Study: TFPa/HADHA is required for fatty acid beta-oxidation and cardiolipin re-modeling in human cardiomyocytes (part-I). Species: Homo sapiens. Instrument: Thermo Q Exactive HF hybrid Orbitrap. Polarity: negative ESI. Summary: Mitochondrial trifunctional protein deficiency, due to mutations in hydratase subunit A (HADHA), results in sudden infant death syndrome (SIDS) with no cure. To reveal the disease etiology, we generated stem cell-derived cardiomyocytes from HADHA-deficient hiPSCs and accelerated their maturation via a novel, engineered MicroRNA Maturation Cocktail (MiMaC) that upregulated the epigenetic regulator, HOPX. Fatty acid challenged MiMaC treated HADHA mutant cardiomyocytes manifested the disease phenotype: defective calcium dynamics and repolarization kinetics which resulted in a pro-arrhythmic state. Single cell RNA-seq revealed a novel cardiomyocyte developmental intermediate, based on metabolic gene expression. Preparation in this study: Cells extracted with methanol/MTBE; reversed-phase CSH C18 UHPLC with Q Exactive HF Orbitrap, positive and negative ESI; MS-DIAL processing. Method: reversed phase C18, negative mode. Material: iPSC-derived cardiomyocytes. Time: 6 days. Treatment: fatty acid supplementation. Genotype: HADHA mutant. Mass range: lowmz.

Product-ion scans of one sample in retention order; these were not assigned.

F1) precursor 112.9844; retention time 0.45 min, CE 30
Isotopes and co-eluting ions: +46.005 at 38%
85.028	100
86.803	19
93.430	20
98.190	25
107.373	20
109.052	20

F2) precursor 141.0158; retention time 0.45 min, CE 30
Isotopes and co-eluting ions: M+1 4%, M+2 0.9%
75.039	90
93.077	86
100.994	78
116.974	86
118.152	89
120.156	100
123.112	82

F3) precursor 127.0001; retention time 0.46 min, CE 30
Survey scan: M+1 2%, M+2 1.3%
73.806	95
102.907	100

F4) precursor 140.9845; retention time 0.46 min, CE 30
82.473	92
86.499	92
128.983	100

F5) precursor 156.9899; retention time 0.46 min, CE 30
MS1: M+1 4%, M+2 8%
89.023	100
98.938	35
113.096	10
113.925	80
116.025	7
130.040	11

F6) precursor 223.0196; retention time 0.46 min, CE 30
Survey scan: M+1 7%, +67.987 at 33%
141.016	100

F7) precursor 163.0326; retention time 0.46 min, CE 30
131.060	4
163.033	100

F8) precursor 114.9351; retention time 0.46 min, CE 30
114.935	100
115.029	10
115.075	2

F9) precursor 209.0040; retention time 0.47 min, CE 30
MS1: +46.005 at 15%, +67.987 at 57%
127.000	100
141.016	23

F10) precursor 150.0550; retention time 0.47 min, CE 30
105.954	2
121.052	6
122.060	29
123.019	2
150.055	100

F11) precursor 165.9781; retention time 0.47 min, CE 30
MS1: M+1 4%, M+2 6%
108.044	1
134.006	6
138.055	2
165.978	100

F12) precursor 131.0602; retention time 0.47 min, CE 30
115.920	2
131.060	100

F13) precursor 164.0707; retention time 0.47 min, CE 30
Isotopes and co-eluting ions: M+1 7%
72.008	12
107.024	4
122.035	100
147.044	54
164.070	39

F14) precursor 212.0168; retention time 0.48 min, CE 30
92.049	28
134.027	5
136.043	22
141.000	29
146.096	44
148.112	100
156.011	19
212.015	6

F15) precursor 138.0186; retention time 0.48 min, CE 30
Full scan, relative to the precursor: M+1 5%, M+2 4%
70.482	2
79.727	2
81.156	2
108.020	38
122.347	2
138.019	100

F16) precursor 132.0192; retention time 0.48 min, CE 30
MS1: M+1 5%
77.013	100
91.029	59

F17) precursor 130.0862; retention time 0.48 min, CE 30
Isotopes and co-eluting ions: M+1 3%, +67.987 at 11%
89.013	26
96.092	7
97.937	5
130.086	100

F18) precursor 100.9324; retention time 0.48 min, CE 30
89.643	3
100.932	100

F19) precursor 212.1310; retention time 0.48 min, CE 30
92.049	25
134.027	6
136.042	20
141.000	29
146.097	42
148.112	100
156.012	19

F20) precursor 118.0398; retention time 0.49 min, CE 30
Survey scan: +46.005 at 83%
74.053	9
91.029	47
100.924	14
118.040	100

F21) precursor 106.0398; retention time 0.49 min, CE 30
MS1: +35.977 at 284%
93.260	2
106.040	100

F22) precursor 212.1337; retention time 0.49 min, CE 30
92.049	31
136.043	20
141.001	33
146.097	46
148.112	100
156.011	21

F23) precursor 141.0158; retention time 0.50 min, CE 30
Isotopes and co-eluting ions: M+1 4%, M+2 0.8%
139.754	100

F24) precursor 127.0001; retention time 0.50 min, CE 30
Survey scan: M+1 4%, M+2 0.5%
97.721	100

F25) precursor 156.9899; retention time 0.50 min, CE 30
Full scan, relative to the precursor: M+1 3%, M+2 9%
75.008	6
89.013	11
89.023	38
91.029	8
93.053	8
98.938	27
113.925	100
114.933	7
116.024	14
130.040	39

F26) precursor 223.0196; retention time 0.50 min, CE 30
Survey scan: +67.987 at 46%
116.971	5
141.016	100
179.106	3
202.162	3

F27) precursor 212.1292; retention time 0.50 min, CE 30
92.049	30
134.027	5
136.042	23
141.000	32
146.096	48
148.112	100
156.011	21

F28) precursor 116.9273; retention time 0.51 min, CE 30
73.028	1
90.008	4
99.925	24
116.927	100

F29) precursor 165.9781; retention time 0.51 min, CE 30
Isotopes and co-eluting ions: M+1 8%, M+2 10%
134.006	5
165.978	100

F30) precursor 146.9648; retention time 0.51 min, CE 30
114.644	84
124.229	88
127.450	100

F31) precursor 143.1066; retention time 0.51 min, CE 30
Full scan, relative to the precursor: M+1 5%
103.947	9
116.025	15
143.107	100

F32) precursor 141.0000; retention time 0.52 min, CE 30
74.419	100
75.230	74
76.962	78
98.394	83
132.600	88

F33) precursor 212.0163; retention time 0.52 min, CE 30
92.049	29
136.043	21
141.000	27
146.096	46
148.112	100
156.011	22
212.013	6

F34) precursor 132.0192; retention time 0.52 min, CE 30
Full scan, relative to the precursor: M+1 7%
77.013	100
91.029	45
105.044	30

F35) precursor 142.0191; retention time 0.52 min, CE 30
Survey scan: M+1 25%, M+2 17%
90.936	48
112.075	58
115.029	100

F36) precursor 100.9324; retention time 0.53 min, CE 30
99.925	82
100.925	17
100.932	100

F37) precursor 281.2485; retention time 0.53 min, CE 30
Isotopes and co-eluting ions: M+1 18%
116.971	1
134.139	1
279.255	1
281.249	100

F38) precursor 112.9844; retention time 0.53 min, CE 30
70.047	82
75.000	89
77.959	75
78.026	90
84.980	76
87.011	79
95.128	90
95.944	73
105.867	81
106.104	100

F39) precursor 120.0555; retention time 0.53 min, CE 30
79.029	6
120.055	100

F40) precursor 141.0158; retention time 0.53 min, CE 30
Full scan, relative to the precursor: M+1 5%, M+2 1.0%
72.691	97
89.642	100
93.016	87
136.695	97

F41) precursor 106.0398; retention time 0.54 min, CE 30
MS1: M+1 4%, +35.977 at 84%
73.109	2
79.028	3
83.934	2
106.040	100

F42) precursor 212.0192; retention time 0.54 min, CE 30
92.049	28
136.043	20
141.000	31
146.096	44
148.112	100
156.011	22

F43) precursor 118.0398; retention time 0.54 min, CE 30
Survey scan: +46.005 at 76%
91.029	51
100.925	55
118.040	100

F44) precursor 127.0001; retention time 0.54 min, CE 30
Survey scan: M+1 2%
79.060	100

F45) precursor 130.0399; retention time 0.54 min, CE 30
74.978	9
89.013	22
130.040	100

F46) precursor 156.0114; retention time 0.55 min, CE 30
79.980	1
92.049	36
129.044	3
156.012	100

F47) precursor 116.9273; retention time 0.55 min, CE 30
90.008	2
99.925	23
116.927	100

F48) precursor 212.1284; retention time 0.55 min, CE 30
92.049	28
134.027	6
136.043	21
141.000	28
146.097	45
148.112	100
156.012	19

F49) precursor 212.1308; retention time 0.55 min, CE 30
92.049	27
136.043	23
141.000	30
146.096	46
148.112	100
156.012	20

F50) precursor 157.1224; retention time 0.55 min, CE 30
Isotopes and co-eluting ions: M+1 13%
89.013	1
89.023	1
91.029	1
93.053	1
98.938	3
113.925	9
114.933	1
116.024	1
130.040	3
157.122	100

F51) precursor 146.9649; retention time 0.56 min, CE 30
83.725	90
88.630	92
115.556	100

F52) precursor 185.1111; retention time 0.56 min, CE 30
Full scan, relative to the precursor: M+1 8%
72.992	1
83.875	1
107.863	1
140.053	10
140.896	3
141.091	1
149.076	1
158.035	2
185.111	100

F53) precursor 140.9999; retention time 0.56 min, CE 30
74.678	93
124.628	100

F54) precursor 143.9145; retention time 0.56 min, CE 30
99.925	100
143.915	8

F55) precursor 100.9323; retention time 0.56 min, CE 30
70.401	2
100.932	100

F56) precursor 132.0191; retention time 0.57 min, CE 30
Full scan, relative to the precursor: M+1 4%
77.013	100
91.029	99
99.074	28
117.873	24
132.019	30

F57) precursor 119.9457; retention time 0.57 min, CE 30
119.923	6
120.020	18
120.055	100

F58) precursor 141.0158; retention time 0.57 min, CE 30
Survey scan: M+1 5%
71.941	50
99.925	70
117.099	57
141.019	100

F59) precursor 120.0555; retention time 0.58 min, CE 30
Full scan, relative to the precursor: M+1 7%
73.180	6
94.169	6
120.056	100

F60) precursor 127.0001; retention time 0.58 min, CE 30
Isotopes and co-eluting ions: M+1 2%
70.143	88
101.204	100
106.808	100
